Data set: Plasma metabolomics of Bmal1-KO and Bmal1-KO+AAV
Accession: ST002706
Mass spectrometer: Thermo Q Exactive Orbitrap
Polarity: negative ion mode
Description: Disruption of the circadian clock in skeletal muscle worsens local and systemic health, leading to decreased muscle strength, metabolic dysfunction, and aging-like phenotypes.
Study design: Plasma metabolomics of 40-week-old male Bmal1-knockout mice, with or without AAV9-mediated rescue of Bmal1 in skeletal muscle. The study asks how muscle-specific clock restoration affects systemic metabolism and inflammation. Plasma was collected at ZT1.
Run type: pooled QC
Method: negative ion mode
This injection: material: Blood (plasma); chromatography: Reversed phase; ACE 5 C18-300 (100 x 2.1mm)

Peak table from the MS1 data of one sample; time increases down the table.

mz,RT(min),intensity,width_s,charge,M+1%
174.002,6.33,2.6e4,3,-,-
148.025,6.33,1.9e4,41,-,-
139.015,6.34,3.0e4,77,-,-
384.009,6.34,1.9e4,4,-,-
132.868,6.35,1.2e5,312,-,-
295.044,6.35,3.3e4,3,-,-
268.089,6.35,2.6e4,3,-,-
374.054,6.35,1.1e5,4,1,8
294.029,6.35,8.3e4,4,-,-
284.072,6.35,8.1e4,3,1,16
576.233,6.35,7.6e4,3,-,-
457.160,6.35,5.1e4,3,-,-
582.253,6.35,5.0e4,3,-,-
442.041,6.35,4.4e4,4,-,-
168.077,6.35,3.0e4,2,-,-
248.033,6.35,2.6e4,3,-,-
280.089,6.35,2.0e4,3,-,-
567.134,6.35,2.0e4,2,-,-
255.069,6.35,1.6e5,3,-,-
153.065,6.35,1.4e5,3,-,-
701.326,6.35,1.2e5,2,1,21
316.022,6.35,9.6e4,4,1,14
695.306,6.35,7.4e4,2,1,28
707.346,6.35,7.2e4,2,-,-
425.141,6.35,6.5e4,2,1,14
351.132,6.35,4.8e4,2,1,24
171.089,6.35,3.7e4,3,-,-
493.128,6.35,3.7e4,3,-,-
266.079,6.35,3.6e4,3,-,-
499.147,6.35,3.1e4,2,-,-
119.035,6.35,2.9e4,8,-,-
324.030,6.35,2.7e4,3,-,-
362.169,6.35,2.4e4,2,-,-
362.017,6.35,2.1e4,4,-,-
561.115,6.35,2.1e4,3,-,-
689.286,6.35,1.9e4,2,1,54
228.050,6.36,1.5e5,3,-,-
237.076,6.36,1.3e5,3,-,-
134.865,6.36,1.1e5,313,-,-
368.035,6.36,9.7e4,4,-,-
147.045,6.36,7.4e4,3,-,-
222.030,6.36,6.8e4,3,1,7
431.160,6.36,6.4e4,3,-,-
254.053,6.36,6.1e4,3,-,-
249.049,6.36,6.1e4,3,1,8
230.047,6.36,4.3e4,3,-,-
451.140,6.36,4.3e4,3,1,17
186.086,6.36,3.8e4,2,-,-
436.023,6.36,3.5e4,4,-,-
278.052,6.36,3.3e4,4,1,32
570.212,6.36,2.7e4,3,1,34
296.037,6.36,2.4e4,3,-,-
216.097,6.36,2.2e4,3,-,-
168.085,6.36,2.1e4,3,-,-
165.069,6.36,2.0e4,3,-,-
254.135,6.36,1.9e4,3,-,-
130.014,6.36,1.2e5,63,1,6
92.007,6.36,8.4e4,6,-,-
99.020,6.36,3.8e4,84,-,-
310.002,6.36,3.8e4,4,-,-
315.014,6.36,2.6e4,4,-,-
419.122,6.36,2.5e4,3,-,-
157.025,6.36,2.4e4,64,-,-
220.092,6.36,2.3e4,2,-,-
352.059,6.36,2.0e4,4,-,-
260.060,6.36,1.9e4,2,-,-
136.863,6.37,4.5e4,314,-,-
187.061,6.37,3.2e4,4,-,-
282.105,6.37,5.4e4,4,-,-
126.020,6.37,1.9e4,69,-,-
276.086,6.38,1.9e4,4,-,-
96.960,6.38,7.1e4,3,-,-
102.019,6.39,4.2e4,95,-,-
224.999,6.39,3.2e4,7,-,-
197.963,6.40,5.4e4,40,-,-
99.008,6.41,3.6e4,116,-,-
278.086,6.45,1.8e4,6,-,-
92.007,6.46,7.8e4,5,-,-
326.903,6.47,2.6e4,62,-,-
92.007,6.50,7.4e4,6,-,-
210.096,6.57,3.4e4,3,1,9
138.020,6.57,2.2e4,128,-,-
209.090,6.57,2.1e4,3,-,-
191.057,6.57,3.9e4,3,-,-
208.084,6.57,3.0e4,3,-,-
192.063,6.57,2.2e4,3,-,-
278.083,6.57,2.0e4,3,-,-
179.035,6.58,2.3e4,24,-,-
173.045,6.59,2.5e4,7,-,-
178.087,6.60,2.0e4,16,-,-
144.030,6.60,2.3e4,69,-,-
171.020,6.61,6.7e4,4,1,11
238.108,6.61,2.1e4,13,-,-
96.960,6.62,7.3e4,15,-,-
295.120,6.62,2.6e4,3,1,10
84.009,6.65,1.6e5,91,-,-
92.007,6.65,7.7e4,6,-,-
96.960,6.68,7.1e4,11,-,-
180.899,6.69,2.7e4,63,-,-
213.025,6.71,2.9e4,3,-,-
188.093,6.73,2.6e4,3,-,-
116.035,6.73,3.6e4,111,-,-
114.019,6.73,6.0e4,92,-,-
92.007,6.74,7.4e4,3,-,-
222.096,6.74,1.5e5,3,1,17
290.084,6.74,2.1e4,3,1,16
200.057,6.75,5.7e4,2,1,18
217.084,6.75,6.2e4,2,1,20
285.071,6.75,2.2e4,2,-,-
332.078,6.77,6.0e4,2,1,15
113.035,6.77,5.0e4,85,-,-
142.051,6.77,3.5e4,2,-,-
146.961,6.78,1.0e5,338,-,-
141.030,6.79,1.0e5,89,-,-
127.015,6.79,3.2e4,101,-,-
143.046,6.80,2.2e4,67,-,-
123.020,6.80,3.1e4,77,-,-
92.006,6.83,7.6e4,5,-,-
129.031,6.83,2.6e4,74,-,-
231.931,6.85,9.8e4,340,-,-
264.091,6.85,4.3e4,2,1,13
147.066,6.87,2.5e4,8,-,-
148.949,6.88,2.9e4,40,-,-
144.066,6.88,2.4e4,3,-,-
92.007,6.88,7.7e4,4,-,-
371.077,6.89,1.1e5,2,1,15
96.960,6.89,7.0e4,5,-,-
439.064,6.89,2.3e4,2,-,-
219.052,6.89,2.0e4,3,-,-
238.091,6.90,6.6e4,2,1,14
237.085,6.90,4.0e4,2,-,-
171.012,6.90,3.0e4,3,-,-
236.078,6.90,4.1e4,3,-,-
393.100,6.90,4.1e4,3,-,-
471.116,6.90,2.9e4,2,1,23
138.031,6.90,2.5e4,65,-,-
191.057,6.90,1.9e4,3,-,-
207.088,6.91,3.9e4,3,-,-
152.047,6.91,3.2e4,63,-,-
86.024,6.91,2.5e4,91,-,-
155.046,6.91,2.3e4,63,-,-
162.077,6.91,2.1e4,233,-,-
357.124,6.91,2.9e4,2,1,11
96.960,6.94,6.8e4,5,-,-
394.890,6.94,2.3e4,62,-,-
96.009,6.94,2.8e4,86,-,-
153.030,6.96,2.5e4,78,-,-
222.096,6.98,1.6e5,3,1,14
149.024,6.98,2.0e4,25,-,-
128.960,6.98,6.9e4,337,-,-
125.036,7.00,7.3e4,91,1,4
96.960,7.02,6.9e4,2,-,-
184.991,7.02,3.0e4,4,-,-
207.051,7.02,2.9e4,117,-,-
176.960,7.02,2.6e4,303,-,-
90.027,7.03,2.6e4,185,-,-
150.983,7.03,1.4e5,322,-,-
129.056,7.03,1.3e5,63,-,-
226.966,7.03,8.6e4,68,1,18
310.931,7.03,6.1e4,62,-,-
142.996,7.03,5.9e4,109,-,-
114.989,7.03,5.8e4,338,-,-
159.066,7.03,4.7e4,32,-,-
378.918,7.03,4.4e4,62,-,-
129.019,7.03,3.4e4,49,-,-
306.937,7.03,2.8e4,3,-,-
139.004,7.03,2.0e4,20,-,-
117.056,7.04,1.4e5,33,1,6
206.972,7.04,1.2e5,338,1,6
108.996,7.04,9.5e4,3,-,-
256.955,7.04,8.7e4,5,1,10
83.036,7.04,4.4e4,102,-,-
106.981,7.04,3.4e4,3,-,-
199.007,7.04,3.1e4,26,-,-
283.007,7.04,2.9e4,2,-,-
446.905,7.04,2.8e4,61,-,-
311.002,7.04,2.6e4,2,-,-
239.040,7.04,2.3e4,4,-,-
193.018,7.04,2.2e4,2,-,-
316.947,7.04,1.5e5,62,1,7
384.935,7.04,6.8e4,61,-,-
111.020,7.04,4.9e4,79,-,-
452.922,7.04,4.6e4,61,-,-
137.035,7.04,3.3e4,75,-,-
123.009,7.04,3.2e4,34,-,-
520.910,7.04,2.8e4,60,-,-
125.024,7.04,2.7e4,6,-,-
514.893,7.04,2.6e4,27,-,-
228.960,7.05,9.7e4,5,1,4
171.028,7.05,2.5e4,58,-,-
362.941,7.05,2.3e4,61,1,15
155.035,7.05,1.9e4,71,-,-
83.024,7.05,7.2e4,85,-,-
96.960,7.05,6.8e4,3,-,-
98.024,7.05,5.0e4,84,-,-
193.926,7.05,2.2e4,65,-,-
231.136,7.05,2.2e4,2,-,-
129.976,7.06,1.2e5,68,-,-
179.981,7.06,2.1e4,303,-,-
122.036,7.07,3.6e4,57,-,-
176.038,7.09,2.3e4,4,-,-
268.119,7.09,1.9e4,4,-,-
175.061,7.10,3.7e4,22,-,-
180.041,7.10,2.0e4,69,-,-
96.960,7.11,6.3e4,3,-,-
108.020,7.12,2.1e4,78,-,-
107.025,7.14,3.6e4,74,-,-
238.931,7.16,4.1e4,63,-,-
96.960,7.17,6.3e4,4,-,-
95.025,7.19,2.6e4,69,-,-
166.924,7.19,2.6e4,28,-,-
199.059,7.19,2.4e4,22,-,-
146.054,7.20,2.7e4,22,-,-
96.960,7.20,5.8e4,5,-,-
588.897,7.22,2.0e4,59,-,-
232.914,7.22,1.8e4,22,-,-
164.927,7.24,7.4e4,300,-,-
294.953,7.24,3.1e4,61,-,-
92.007,7.25,8.2e4,15,-,-
185.043,7.27,3.0e4,33,-,-
141.056,7.27,2.8e4,3,-,-
136.051,7.27,4.5e4,75,-,-
134.036,7.27,2.5e4,65,-,-
164.046,7.28,2.2e4,50,-,-
197.043,7.28,2.5e4,15,-,-
181.976,7.28,2.0e4,64,-,-
219.051,7.30,2.1e4,3,-,-
92.007,7.32,7.7e4,2,-,-
96.960,7.34,5.7e4,7,-,-
171.012,7.34,3.2e4,3,-,-
251.113,7.34,2.5e4,4,-,-
104.954,7.36,7.9e4,302,-,-
201.077,7.36,2.3e4,25,-,-
175.959,7.37,5.7e4,321,-,-
83.036,7.37,3.0e4,9,-,-
167.032,7.38,5.0e4,20,-,-
152.978,7.38,9.9e4,322,-,-
213.038,7.39,2.3e4,25,-,-
96.960,7.39,5.6e4,4,-,-
127.051,7.39,2.7e4,77,-,-
235.020,7.39,1.9e4,17,-,-
390.178,7.40,5.5e4,2,1,20
306.919,7.40,3.2e4,62,-,-
187.942,7.40,4.4e4,339,-,-
231.136,7.42,6.9e4,2,1,5
106.041,7.43,4.6e4,38,-,-
348.968,7.43,3.7e4,2,-,-
520.993,7.43,3.6e4,3,-,-
400.992,7.43,2.5e4,2,-,-
151.001,7.43,2.4e4,2,-,-
613.087,7.44,1.8e5,2,1,29
317.031,7.44,1.7e5,2,1,11
353.007,7.44,1.4e5,2,1,13
218.989,7.44,1.1e5,2,-,-
453.006,7.44,9.6e4,3,1,17
379.001,7.44,8.4e4,2,1,13
240.996,7.44,8.0e4,2,1,6
635.069,7.44,6.3e4,2,1,26
154.998,7.44,5.3e4,2,-,-
161.082,7.44,4.1e4,11,-,-
374.989,7.44,3.9e4,2,-,-
657.051,7.44,3.5e4,2,1,15
591.104,7.44,3.5e4,2,1,33
146.983,7.44,2.7e4,4,-,-
337.018,7.44,2.3e4,2,-,-
197.963,7.44,9.5e4,11,-,-
240.984,7.44,4.1e4,2,1,28
446.988,7.44,4.1e4,2,1,12
146.966,7.44,4.0e4,7,-,-
119.947,7.44,4.0e4,5,-,-
85.029,7.44,2.6e4,2,-,-
339.013,7.44,2.0e4,2,-,-
187.061,7.44,3.8e4,12,-,-
165.019,7.45,3.3e4,13,-,-
96.960,7.46,5.0e4,2,-,-
452.923,7.47,3.6e4,3,-,-
306.919,7.47,2.1e4,3,-,-
362.941,7.47,1.9e4,2,-,-
446.906,7.48,2.0e4,3,-,-
384.935,7.48,5.1e4,3,-,-
378.918,7.48,3.7e4,3,-,-
520.910,7.49,2.4e4,3,-,-
294.954,7.49,2.2e4,2,-,-
96.969,7.49,9.3e4,4,-,-
180.899,7.49,2.0e4,4,-,-
96.960,7.50,5.4e4,3,-,-
127.040,7.50,4.8e4,12,-,-
174.002,7.50,4.7e4,6,-,-
77.005,7.51,2.3e4,2,-,-
442.978,7.51,2.2e4,1,-,-
400.994,7.51,4.9e4,3,-,-
294.616,7.51,3.6e4,3,-,-
170.961,7.51,3.5e4,3,-,-
154.983,7.51,3.3e4,2,-,-
148.052,7.51,2.7e4,40,-,-
327.038,7.51,2.7e4,2,-,-
658.055,7.51,2.1e4,2,-,-
109.041,7.52,7.5e4,68,-,-
629.056,7.52,5.3e4,2,-,-
651.039,7.52,3.6e4,2,-,-
431.011,7.52,2.8e4,3,-,-
251.023,7.52,2.6e4,2,-,-
454.009,7.52,2.3e4,3,-,-
317.031,7.52,1.0e5,3,-,-
92.007,7.52,9.7e4,11,-,-
348.969,7.52,8.0e4,3,-,-
931.125,7.52,6.9e4,2,1,30
233.048,7.52,6.2e4,2,-,-
140.046,7.52,3.4e4,7,-,-
389.972,7.52,2.3e4,2,-,-
233.031,7.52,1.9e4,2,-,-
319.008,7.52,1.2e5,2,-,-
85.028,7.52,6.7e4,2,-,-
374.990,7.52,6.3e4,3,-,-
339.013,7.52,4.5e4,2,-,-
311.044,7.52,3.6e4,2,-,-
387.018,7.52,3.2e4,3,-,-
953.110,7.52,2.6e4,1,-,-
278.071,7.52,2.2e4,2,-,-
347.961,7.53,8.7e4,3,-,-
446.988,7.53,7.8e4,3,-,-
657.052,7.53,6.3e4,2,-,-
128.035,7.53,3.0e4,6,-,-
130.997,7.53,2.6e4,2,-,-
514.975,7.53,2.5e4,4,-,-
415.001,7.53,2.4e4,2,-,-
453.005,7.54,1.2e5,4,-,-
588.981,7.54,1.9e4,2,-,-
134.865,7.54,1.2e5,15,-,-
136.863,7.54,4.3e4,15,-,-
197.963,7.55,6.9e4,15,-,-
224.999,7.55,5.4e4,2,-,-
174.002,7.55,4.5e4,1,-,-
146.966,7.55,4.0e4,15,-,-
520.993,7.55,3.5e4,4,-,-
119.947,7.55,2.9e4,15,-,-
146.983,7.55,2.5e4,2,-,-
201.038,7.55,2.0e4,1,-,-
171.028,7.55,2.0e4,15,-,-
142.996,7.55,5.2e4,15,-,-
185.043,7.55,2.3e4,16,-,-
72.992,7.56,5.3e4,14,-,-
122.036,7.56,3.6e4,14,-,-
167.033,7.56,2.3e4,12,-,-
219.008,7.56,2.0e4,3,-,-
217.013,7.57,3.4e4,3,-,-
83.036,7.57,3.1e4,3,-,-
132.868,7.57,1.3e5,15,-,-
227.042,7.57,1.0e5,2,1,8
205.072,7.58,2.0e4,3,-,-
306.919,7.59,3.3e4,13,-,-
230.955,7.60,2.4e4,15,-,-
160.976,7.60,7.5e4,337,-,-
203.038,7.60,2.4e4,9,-,-
446.905,7.61,2.4e4,13,-,-
166.924,7.62,2.4e4,15,-,-
295.139,7.63,2.8e4,3,-,-
170.944,7.64,3.9e4,15,-,-
148.949,7.65,2.5e4,15,-,-
104.954,7.66,7.6e4,15,-,-
238.931,7.66,4.3e4,13,-,-
275.115,7.66,2.9e4,2,-,-
316.947,7.67,1.4e5,14,-,-
588.897,7.67,2.1e4,13,-,-
146.923,7.68,3.5e4,15,-,-
178.949,7.68,3.8e4,16,-,-
159.979,7.69,6.4e4,338,-,-
96.960,7.69,4.7e4,3,-,-
256.955,7.69,4.5e4,15,-,-
362.941,7.69,2.1e4,13,1,28
514.893,7.69,2.1e4,13,-,-
378.918,7.69,4.4e4,13,-,-
326.903,7.69,2.3e4,14,-,-
176.960,7.70,2.3e4,15,-,-
181.976,7.70,1.9e4,14,-,-
384.935,7.70,6.4e4,13,-,-
154.996,7.70,2.7e4,15,-,-
188.933,7.70,2.2e4,15,-,-
144.943,7.70,2.0e4,15,-,-
394.890,7.70,1.9e4,13,-,-
228.960,7.71,5.4e4,15,-,-
520.910,7.71,3.2e4,13,-,-
180.899,7.71,2.4e4,14,-,-
88.988,7.71,1.7e5,4,-,-
164.957,7.71,3.1e4,15,-,-
203.092,7.71,2.8e4,7,-,-
208.062,7.72,1.9e4,3,-,-
452.923,7.72,4.8e4,13,-,-
192.928,7.72,2.7e4,15,-,-
122.036,7.73,3.4e4,5,-,-
164.927,7.73,7.3e4,15,-,-
130.983,7.75,7.5e4,16,-,-
146.058,7.75,5.3e4,2,-,-
84.990,7.76,4.3e4,15,-,-
294.953,7.76,2.8e4,13,-,-
162.077,7.77,2.2e4,15,-,-
129.976,7.77,1.2e5,15,1,3
410.063,7.78,9.7e4,1,-,-
174.002,7.78,5.6e4,1,-,-
343.080,7.78,1.1e5,2,-,-
